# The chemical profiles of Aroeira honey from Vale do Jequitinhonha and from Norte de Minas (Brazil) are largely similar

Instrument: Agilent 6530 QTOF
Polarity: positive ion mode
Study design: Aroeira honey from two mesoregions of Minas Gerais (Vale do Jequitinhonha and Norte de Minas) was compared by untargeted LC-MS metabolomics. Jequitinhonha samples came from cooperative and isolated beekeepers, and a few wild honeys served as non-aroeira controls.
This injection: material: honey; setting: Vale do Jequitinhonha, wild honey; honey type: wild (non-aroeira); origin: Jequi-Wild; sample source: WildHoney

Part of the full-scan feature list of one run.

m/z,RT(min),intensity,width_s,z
169.077,9.72,3.6e3,4,-
283.108,9.73,9.5e3,41,-
265.144,9.77,5.8e3,5,1
305.137,9.78,9.0e3,4,1
409.184,9.79,1.3e4,4,1
437.236,9.80,1.5e4,4,1
331.129,9.81,3.7e3,18,-
243.114,9.82,8.5e3,4,1
221.116,9.85,5.0e3,4,1
181.123,9.85,3.6e3,4,-
371.169,9.90,6.5e3,10,1
377.179,9.92,1.4e4,4,1
149.096,9.93,4.2e3,5,-
249.111,9.94,9.4e3,4,1
209.118,9.94,4.8e3,5,-
309.095,9.94,4.1e3,4,-
266.158,9.95,6.5e3,6,1
547.201,9.95,4.2e3,5,1
304.179,9.95,4.0e3,4,-
109.102,10.01,3.8e3,4,-
317.121,10.03,1.8e4,4,1
170.058,10.08,3.4e4,4,1
179.070,10.08,9.6e3,4,1
155.034,10.08,4.8e3,4,-
106.066,10.11,5.6e3,218,-
355.173,10.11,5.4e3,4,1
362.198,10.12,1.3e4,5,1
481.263,10.15,1.3e4,4,1
409.184,10.20,5.4e4,19,1
425.159,10.20,4.6e3,20,1
269.129,10.26,3.4e4,4,1
251.119,10.27,7.0e3,4,1
247.131,10.29,5.8e3,5,1
207.139,10.30,8.6e3,4,1
123.081,10.30,4.7e3,4,-
421.205,10.31,1.1e4,4,1
149.097,10.31,3.7e3,5,-
213.103,10.37,5.6e3,5,1
195.092,10.38,5.6e3,4,1
283.109,10.39,5.7e3,5,1
